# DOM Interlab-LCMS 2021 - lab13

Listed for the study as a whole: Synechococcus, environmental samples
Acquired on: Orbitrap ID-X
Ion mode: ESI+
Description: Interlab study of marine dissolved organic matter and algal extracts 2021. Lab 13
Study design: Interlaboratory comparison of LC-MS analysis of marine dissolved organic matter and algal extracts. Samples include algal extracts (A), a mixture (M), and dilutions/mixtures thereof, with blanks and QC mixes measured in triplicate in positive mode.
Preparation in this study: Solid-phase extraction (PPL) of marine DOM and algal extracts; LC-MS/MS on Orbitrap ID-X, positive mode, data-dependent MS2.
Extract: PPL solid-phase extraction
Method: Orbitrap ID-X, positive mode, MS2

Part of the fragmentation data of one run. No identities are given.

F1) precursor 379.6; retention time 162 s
dominant (>70%): 232.3, 250.3
minor (10-30%): 233.3, 251.3, 379.6
trace (<10%): 71.2, 105.1, 188.3, 361.5, 379.5

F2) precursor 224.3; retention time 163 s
dominant (>70%): 114.1
major (30-70%): 142.1, 224.4, 224.4
minor (10-30%): 93.2, 132.1, 160.1, 165.2
trace (<10%): 57.0, 58.1, 73.0, 79.1, 91.0, 98.1, 121.2, 206.3, 224.3, 224.4

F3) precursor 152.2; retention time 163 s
dominant (>70%): 152.2
minor (10-30%): 110.2, 124.2, 152.3
trace (<10%): 81.2, 82.1, 88.1, 96.1, 96.2, 97.1, 99.6, 109.2, 111.2, 116.1, 125.2, 134.2, 137.2, 152.3

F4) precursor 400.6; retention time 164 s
dominant (>70%): 155.2
major (30-70%): 169.2, 173.2, 365.5
minor (10-30%): 83.1, 85.1, 87.1, 99.1, 111.2, 127.2, 129.2, 145.2, 187.2, 347.5, 365.4, 383.5, 383.5, 400.6

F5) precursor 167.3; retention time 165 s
dominant (>70%): 115.1
major (30-70%): 56.0, 83.1, 84.1, 97.1, 111.2, 124.2, 128.2, 129.1, 152.2
minor (10-30%): 55.1, 56.1, 60.1, 82.1, 86.1, 93.1, 110.2, 147.1

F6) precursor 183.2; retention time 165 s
dominant (>70%): 114.1
major (30-70%): 132.1
minor (10-30%): 57.0, 73.0, 91.0, 123.2, 127.2, 142.1, 160.1, 183.3
trace (<10%): 81.2, 87.1, 95.2, 109.2, 119.1, 155.1, 183.3

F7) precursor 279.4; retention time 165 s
dominant (>70%): 279.4
major (30-70%): 279.4
minor (10-30%): 149.2, 219.3
trace (<10%): 57.1, 97.1, 173.5, 177.3, 201.2, 217.3, 247.4, 248.3, 261.3, 261.4, 262.4, 279.4, 279.5, 279.5

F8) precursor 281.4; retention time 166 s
dominant (>70%): 281.4
minor (10-30%): 245.4, 263.4, 281.4, 281.5
trace (<10%): 57.1, 119.2, 176.3, 193.3, 194.3, 197.2, 205.3, 208.3, 249.4, 250.3, 263.4, 264.3, 264.4

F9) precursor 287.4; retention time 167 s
dominant (>70%): 75.1, 173.5
major (30-70%): 85.1, 95.2, 98.2, 109.2, 111.2, 113.2, 145.2, 169.2, 173.5, 179.3, 207.3, 214.3, 227.1, 228.3, 253.4, 270.4

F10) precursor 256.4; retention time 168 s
dominant (>70%): 89.1, 239.4
major (30-70%): 133.2
minor (10-30%): 177.3
trace (<10%): 151.2, 195.3, 256.4, 256.4, 256.4, 256.4, 256.5

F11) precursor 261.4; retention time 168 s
dominant (>70%): 261.4
minor (10-30%): 215.3, 243.4, 261.4
trace (<10%): 72.2, 84.1, 86.2, 96.2, 102.2, 132.2, 146.9, 173.5, 183.3, 201.3, 229.3, 243.4, 245.2, 261.3

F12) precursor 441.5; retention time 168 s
dominant (>70%): 441.5
major (30-70%): 283.4
minor (10-30%): 285.4
trace (<10%): 173.5, 223.3, 226.3, 241.4, 253.4, 258.4, 267.4, 271.4, 284.4, 286.4, 299.4, 313.4, 314.5, 407.5, 441.6

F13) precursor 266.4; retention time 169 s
dominant (>70%): 266.4
minor (10-30%): 266.4, 266.4
trace (<10%): 74.1, 124.2, 166.3, 173.5, 173.5, 192.3, 222.4, 235.4, 248.3, 248.4, 249.4, 266.4, 266.5

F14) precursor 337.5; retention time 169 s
dominant (>70%): 304.4, 321.4, 321.5, 322.4, 322.4
major (30-70%): 107.2, 124.2, 146.9, 146.9, 150.2, 205.3, 266.4, 276.4, 279.4, 293.4, 307.4, 322.5, 323.4

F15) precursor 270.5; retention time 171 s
dominant (>70%): 239.4, 270.4
major (30-70%): 89.1, 133.2
minor (10-30%): 72.2, 183.3, 229.3, 270.4, 270.5
trace (<10%): 84.1, 118.2, 196.3, 210.4, 252.4, 270.4, 270.5

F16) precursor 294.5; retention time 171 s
dominant (>70%): 294.5
major (30-70%): 294.5
minor (10-30%): 221.2, 277.4, 294.4, 294.4
trace (<10%): 86.2, 173.5, 231.3, 235.3, 249.4, 262.4, 263.2, 263.4, 276.4, 276.4, 294.4, 294.4

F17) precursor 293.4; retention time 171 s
dominant (>70%): 293.4
minor (10-30%): 133.2, 139.2, 275.4, 293.4, 293.5
trace (<10%): 87.1, 149.2, 169.2, 173.5, 216.3, 247.4, 247.4, 257.4, 261.3, 261.4, 262.4, 275.4

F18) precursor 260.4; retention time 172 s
dominant (>70%): 260.4
minor (10-30%): 86.2, 96.2
trace (<10%): 69.9, 84.1, 130.2, 132.2, 139.2, 149.2, 173.5, 198.3, 215.3, 242.4, 243.4, 244.4, 260.3, 260.4, 260.4

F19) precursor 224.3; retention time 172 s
dominant (>70%): 114.1
major (30-70%): 93.2, 132.1, 142.1, 160.1, 224.4, 224.4
minor (10-30%): 79.1, 121.2, 165.2
trace (<10%): 57.0, 58.1, 73.0, 155.1, 156.1, 183.2, 201.2, 224.3

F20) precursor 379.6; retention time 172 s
dominant (>70%): 232.3, 250.3
minor (10-30%): 233.3, 251.3, 379.5, 379.6
trace (<10%): 71.2, 105.1, 204.3

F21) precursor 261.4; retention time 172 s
dominant (>70%): 86.2, 261.4
major (30-70%): 84.1, 132.2
minor (10-30%): 130.2, 198.3, 243.4, 244.4, 261.4
trace (<10%): 69.1, 170.3, 183.3, 215.3, 261.3

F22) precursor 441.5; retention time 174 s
dominant (>70%): 441.5
major (30-70%): 283.4
minor (10-30%): 285.4
trace (<10%): 223.3, 226.3, 227.3, 241.4, 253.4, 258.4, 267.4, 271.4, 284.4, 286.4, 297.4, 299.4, 313.4, 314.5

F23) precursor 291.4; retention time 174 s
dominant (>70%): 291.4
major (30-70%): 232.3, 291.5
minor (10-30%): 105.1, 110.2, 152.2, 173.5, 199.3, 204.3, 206.3, 241.4, 250.3, 251.3, 259.4, 273.4, 291.4
trace (<10%): 136.2, 245.4

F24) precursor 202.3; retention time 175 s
dominant (>70%): 121.2, 149.2, 185.3
major (30-70%): 85.1, 202.3
minor (10-30%): 55.1, 79.1, 93.2, 107.2, 139.2, 167.2
trace (<10%): 83.1, 100.2, 110.2, 125.2, 142.2, 167.3, 202.3

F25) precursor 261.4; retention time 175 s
dominant (>70%): 86.2, 261.4
major (30-70%): 84.1, 132.2
minor (10-30%): 130.2, 198.3, 243.4, 261.4
trace (<10%): 69.1, 170.3, 173.5, 215.3, 244.4

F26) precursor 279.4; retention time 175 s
dominant (>70%): 279.4
major (30-70%): 219.3, 279.4
minor (10-30%): 149.2, 163.2
trace (<10%): 57.1, 173.5, 201.2, 217.3, 217.3, 229.3, 233.4, 247.4, 261.4, 262.4, 279.4, 279.5, 279.5

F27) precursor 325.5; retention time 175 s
dominant (>70%): 325.5, 325.5
major (30-70%): 307.4, 308.4, 325.5
minor (10-30%): 93.1, 139.2, 218.3, 262.4, 263.4, 275.4, 279.4, 284.6, 290.4, 307.5, 325.6
trace (<10%): 173.5, 293.4

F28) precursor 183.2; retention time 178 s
dominant (>70%): 114.1
major (30-70%): 132.1
minor (10-30%): 57.0, 73.0, 91.0, 119.1, 123.2, 142.1, 160.1
trace (<10%): 81.2, 95.2, 127.2, 155.1, 173.5, 183.3, 183.3

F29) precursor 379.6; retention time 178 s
dominant (>70%): 232.3, 250.3
minor (10-30%): 233.3, 251.3, 379.5, 379.6
trace (<10%): 71.2, 105.1, 204.3

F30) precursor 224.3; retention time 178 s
dominant (>70%): 114.1
major (30-70%): 93.2, 142.1, 224.4, 224.4
minor (10-30%): 121.2, 132.1, 160.1, 165.2
trace (<10%): 57.0, 58.1, 60.1, 73.0, 79.1, 91.0, 91.1, 98.1, 224.3

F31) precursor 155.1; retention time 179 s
dominant (>70%): 73.0, 114.1
major (30-70%): 91.0, 155.2
minor (10-30%): 67.1, 73.1, 81.2, 95.1, 109.2, 114.2, 127.2, 132.1, 155.3
trace (<10%): 85.1, 97.1, 109.1, 111.2, 113.2

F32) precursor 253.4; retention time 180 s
dominant (>70%): 103.1
major (30-70%): 87.1, 89.1, 133.2
minor (10-30%): 59.1, 121.2, 131.2, 207.3, 253.4, 253.4
trace (<10%): 95.2, 103.2, 107.2, 126.1, 147.2, 173.5, 235.4

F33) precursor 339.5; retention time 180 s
dominant (>70%): 339.5
major (30-70%): 226.3
minor (10-30%): 277.4, 339.5
trace (<10%): 153.2, 173.5, 197.3, 209.3, 227.3, 249.4, 267.4, 293.5, 321.4, 321.5, 321.5, 322.4, 339.5, 339.6

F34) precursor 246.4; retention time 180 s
dominant (>70%): 125.2
major (30-70%): 142.2, 184.3, 246.4
minor (10-30%): 110.2, 126.2, 152.2
trace (<10%): 82.1, 83.1, 84.1, 97.2, 98.2, 124.2, 177.1, 246.3, 246.4, 246.4

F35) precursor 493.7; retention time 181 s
dominant (>70%): 138.2, 204.3
major (30-70%): 168.2, 186.3
minor (10-30%): 126.2, 144.2
trace (<10%): 139.2, 169.2, 173.5, 173.5, 187.3, 205.3, 285.4, 290.4, 476.6, 477.6, 493.7

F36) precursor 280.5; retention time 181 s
dominant (>70%): 280.5
minor (10-30%): 280.4
trace (<10%): 84.1, 120.2, 138.3, 149.2, 164.3, 173.5, 220.3, 220.3, 220.4, 262.4, 262.4, 263.4, 263.4, 280.4, 280.4, 280.4

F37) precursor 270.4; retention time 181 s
dominant (>70%): 103.1
major (30-70%): 87.1, 89.1, 133.2, 207.3, 253.4, 270.4
minor (10-30%): 59.1, 121.2, 131.2, 173.5, 196.3, 235.4, 270.4, 270.4, 270.5, 270.5

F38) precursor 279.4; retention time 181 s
dominant (>70%): 279.4, 279.4
major (30-70%): 219.3, 261.4
minor (10-30%): 149.2, 163.2, 279.4
trace (<10%): 173.5, 191.3, 201.2, 217.3, 218.3, 219.3, 229.3, 235.4, 247.4, 262.4, 279.5

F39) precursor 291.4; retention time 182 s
dominant (>70%): 291.4
major (30-70%): 232.3, 291.5
minor (10-30%): 166.3, 250.3, 251.3, 273.4
trace (<10%): 105.1, 110.2, 126.2, 136.2, 204.3, 228.3, 233.3, 241.4, 245.4, 246.4, 291.4

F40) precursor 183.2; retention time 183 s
dominant (>70%): 114.1
major (30-70%): 132.1
minor (10-30%): 57.0, 73.0, 91.0, 119.1, 123.2, 142.1, 160.1
trace (<10%): 81.2, 93.2, 95.2, 137.2, 155.1, 173.5, 183.2, 183.3, 183.3

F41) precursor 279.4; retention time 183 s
dominant (>70%): 279.4, 279.4
major (30-70%): 219.3, 261.4
minor (10-30%): 149.2, 201.2
trace (<10%): 57.1, 163.2, 173.5, 191.3, 217.3, 218.3, 219.3, 229.3, 247.4, 262.4, 279.4, 279.5

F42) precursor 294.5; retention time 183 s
dominant (>70%): 294.5
major (30-70%): 294.5
minor (10-30%): 120.2, 294.4
trace (<10%): 58.1, 69.1, 173.5, 205.3, 235.3, 248.4, 249.4, 262.4, 276.4, 276.4, 277.4, 294.4, 294.4

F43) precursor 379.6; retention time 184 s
dominant (>70%): 232.3, 250.3
minor (10-30%): 233.3, 251.3, 379.5, 379.6
trace (<10%): 71.2, 105.1, 188.3, 204.3

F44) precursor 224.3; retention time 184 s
dominant (>70%): 114.1
major (30-70%): 93.2, 142.1, 224.4, 224.4
minor (10-30%): 79.1, 121.2, 132.1, 160.1, 165.2
trace (<10%): 57.0, 58.1, 73.0, 91.1, 98.1, 150.3, 206.3, 224.3

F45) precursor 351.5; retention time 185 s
dominant (>70%): 351.5
major (30-70%): 351.5
minor (10-30%): 160.3, 301.4, 319.4, 333.5, 334.5, 351.5
trace (<10%): 101.2, 146.8, 146.8, 173.5, 273.4, 292.4, 311.4, 315.4, 333.4, 335.5

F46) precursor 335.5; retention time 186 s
dominant (>70%): 335.5
major (30-70%): 335.5, 335.5
minor (10-30%): 149.2, 173.5, 194.3, 317.5
trace (<10%): 82.1, 83.1, 126.2, 136.2, 208.3, 257.4, 273.4, 294.4, 295.4, 317.4, 319.4

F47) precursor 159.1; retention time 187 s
dominant (>70%): 71.1
major (30-70%): 56.0, 85.1, 113.2
minor (10-30%): 53.1, 57.1, 73.0, 81.1, 91.0, 99.1, 115.1, 136.1, 159.2, 159.2
trace (<10%): 97.1, 99.2, 127.2, 141.2

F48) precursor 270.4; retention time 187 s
dominant (>70%): 103.1, 270.4
major (30-70%): 89.1, 133.2, 207.3, 253.4, 270.4, 270.5
minor (10-30%): 59.1, 87.1, 121.2, 131.2, 147.2, 196.3, 235.4, 253.3, 270.4, 270.5

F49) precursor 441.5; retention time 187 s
dominant (>70%): 284.4
major (30-70%): 173.5, 286.4
minor (10-30%): 283.4, 314.5, 343.5, 361.4, 361.5, 379.5, 389.5, 389.5, 407.5, 425.5, 425.6
trace (<10%): 285.4, 300.4, 333.4, 412.6

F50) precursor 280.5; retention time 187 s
dominant (>70%): 280.5
minor (10-30%): 280.4, 280.4, 280.4
trace (<10%): 120.2, 138.3, 150.2, 166.3, 196.3, 220.3, 224.3, 262.4, 262.4, 262.4, 263.4, 263.4, 280.4, 280.5

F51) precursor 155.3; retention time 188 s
dominant (>70%): 155.3
major (30-70%): 73.1
minor (10-30%): 55.1, 73.0, 91.0, 114.1, 114.2
trace (<10%): 83.2, 132.1, 155.2

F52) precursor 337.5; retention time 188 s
dominant (>70%): 337.5, 337.5
major (30-70%): 337.6
minor (10-30%): 305.4, 319.4, 320.4, 337.4
trace (<10%): 99.1, 111.2, 146.8, 166.3, 173.5, 232.3, 256.0, 291.4, 293.4, 320.4, 320.5

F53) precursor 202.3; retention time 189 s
dominant (>70%): 185.3
major (30-70%): 121.2, 149.2
minor (10-30%): 79.1, 85.1, 93.2, 107.2, 167.2, 202.3
trace (<10%): 55.1, 125.2, 139.2

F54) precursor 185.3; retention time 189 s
dominant (>70%): 121.2
major (30-70%): 79.1, 85.1, 93.2, 107.2, 149.2
minor (10-30%): 55.1, 83.1, 85.0, 91.1, 97.2, 118.1, 125.2, 139.2, 167.2, 185.3
trace (<10%): 57.1, 95.1

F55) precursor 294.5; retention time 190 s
dominant (>70%): 294.5
major (30-70%): 294.5
trace (<10%): 96.2, 101.2, 120.2, 146.8, 146.9, 166.3, 230.4, 231.3, 248.4, 249.4, 250.4, 263.4, 276.4, 276.4, 277.4, 294.4

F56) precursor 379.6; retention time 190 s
dominant (>70%): 232.3, 250.3
minor (10-30%): 233.3, 251.3, 379.5, 379.6
trace (<10%): 71.2, 105.1, 173.5, 204.3, 361.5

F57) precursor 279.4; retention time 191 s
dominant (>70%): 279.4, 279.4
major (30-70%): 149.2, 219.3, 261.4
minor (10-30%): 202.3, 247.4, 262.4, 279.4
trace (<10%): 57.1, 95.1, 173.5, 188.3, 201.2, 217.3, 233.4, 262.4, 279.5

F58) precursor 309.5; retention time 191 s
dominant (>70%): 309.5
major (30-70%): 59.1, 291.4, 309.5
minor (10-30%): 249.4, 277.4, 292.4, 309.4
trace (<10%): 117.2, 146.8, 146.9, 204.3, 246.4, 247.4, 263.4, 264.4, 291.4, 292.4

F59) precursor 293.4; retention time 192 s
dominant (>70%): 293.4
minor (10-30%): 173.5, 247.4, 275.4, 275.4, 293.4, 293.5
trace (<10%): 149.2, 169.2, 205.3, 219.3, 230.4, 231.4, 233.4, 248.4, 257.4, 276.4, 276.4

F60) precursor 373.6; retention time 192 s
dominant (>70%): 373.6
major (30-70%): 285.4
minor (10-30%): 339.4, 357.5, 358.5, 373.5
trace (<10%): 173.5, 173.5, 247.3, 275.4, 293.4, 293.4, 311.4, 321.4, 339.4, 339.5, 373.5, 373.5

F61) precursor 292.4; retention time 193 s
dominant (>70%): 292.4, 292.5
minor (10-30%): 292.4
trace (<10%): 89.1, 138.2, 146.8, 233.3, 233.3, 251.3, 260.4, 260.4, 274.4, 274.4, 274.4, 274.5, 275.4, 275.4, 292.5

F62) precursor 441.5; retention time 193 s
dominant (>70%): 284.4
major (30-70%): 286.4, 407.5
minor (10-30%): 114.2, 173.5, 283.4, 285.4, 300.4, 314.5, 361.4, 379.5, 389.5, 389.5, 407.5, 412.6, 425.5, 425.6
trace (<10%): 408.5

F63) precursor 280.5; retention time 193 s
dominant (>70%): 280.5
major (30-70%): 280.4
minor (10-30%): 280.4, 280.4
trace (<10%): 138.3, 173.5, 180.3, 196.3, 207.3, 219.3, 220.3, 222.3, 224.4, 262.4, 262.4, 263.4, 263.4, 280.5

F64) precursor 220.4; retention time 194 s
dominant (>70%): 220.4
major (30-70%): 220.4
minor (10-30%): 159.3, 220.3
trace (<10%): 79.1, 95.1, 110.2, 127.2, 142.2, 146.2, 160.3, 173.5, 174.3, 178.2, 202.3, 202.3, 220.3, 220.3

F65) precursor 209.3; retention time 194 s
dominant (>70%): 89.1, 209.3
major (30-70%): 59.1, 168.2, 209.3, 209.4
minor (10-30%): 85.0, 93.2, 112.1, 133.2, 147.1, 147.2, 149.2, 191.3, 209.3, 209.3, 209.3, 209.4

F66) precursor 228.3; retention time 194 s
dominant (>70%): 114.2, 115.2
minor (10-30%): 186.3, 228.4, 228.4, 228.5
trace (<10%): 120.1, 126.1, 168.2, 168.3, 173.5, 210.3, 210.3, 228.3, 228.3, 228.4

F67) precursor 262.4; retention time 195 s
dominant (>70%): 229.3, 247.4
minor (10-30%): 201.3, 221.3, 247.4
trace (<10%): 173.5, 205.3, 219.3, 248.3, 248.4

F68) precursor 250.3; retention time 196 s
dominant (>70%): 232.3, 250.4, 250.4
major (30-70%): 105.1, 204.3
minor (10-30%): 232.4, 250.3, 250.4, 250.4, 250.4
trace (<10%): 173.5, 177.2, 203.3, 209.2, 232.3, 232.3, 232.4, 250.3

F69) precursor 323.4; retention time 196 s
dominant (>70%): 323.4
major (30-70%): 287.4, 323.5
minor (10-30%): 273.4, 305.4, 323.5
trace (<10%): 173.5, 231.3, 255.3, 259.4, 263.4, 278.4, 291.4, 305.5, 306.4, 306.4

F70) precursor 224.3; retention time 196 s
dominant (>70%): 114.1, 224.4
major (30-70%): 93.2, 132.1, 160.1, 165.2, 224.4
minor (10-30%): 58.1, 79.1, 121.2, 142.1, 206.3, 224.3
trace (<10%): 73.0, 91.0, 91.1, 156.1, 224.4

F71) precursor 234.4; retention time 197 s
dominant (>70%): 234.4
minor (10-30%): 110.2, 128.2, 174.3, 202.3, 234.3
trace (<10%): 72.1, 74.1, 83.1, 85.1, 111.2, 114.2, 116.2, 152.2, 170.2, 194.1, 202.3, 234.4

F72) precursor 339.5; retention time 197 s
dominant (>70%): 339.5
major (30-70%): 339.5
minor (10-30%): 114.2, 226.3, 307.4, 321.4, 321.5, 322.4, 322.4, 339.5, 339.6
trace (<10%): 146.8, 146.9, 173.5, 262.4, 280.4, 303.4, 323.4

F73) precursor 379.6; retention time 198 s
dominant (>70%): 232.3, 250.3
minor (10-30%): 233.3, 251.3, 379.5, 379.6
trace (<10%): 71.2, 105.1, 379.6

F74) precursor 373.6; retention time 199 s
dominant (>70%): 373.6
major (30-70%): 285.4
minor (10-30%): 339.4, 358.5
trace (<10%): 86.2, 173.5, 244.3, 275.4, 286.4, 293.4, 311.4, 321.4, 339.4, 339.5, 357.4, 357.5, 373.5, 373.5
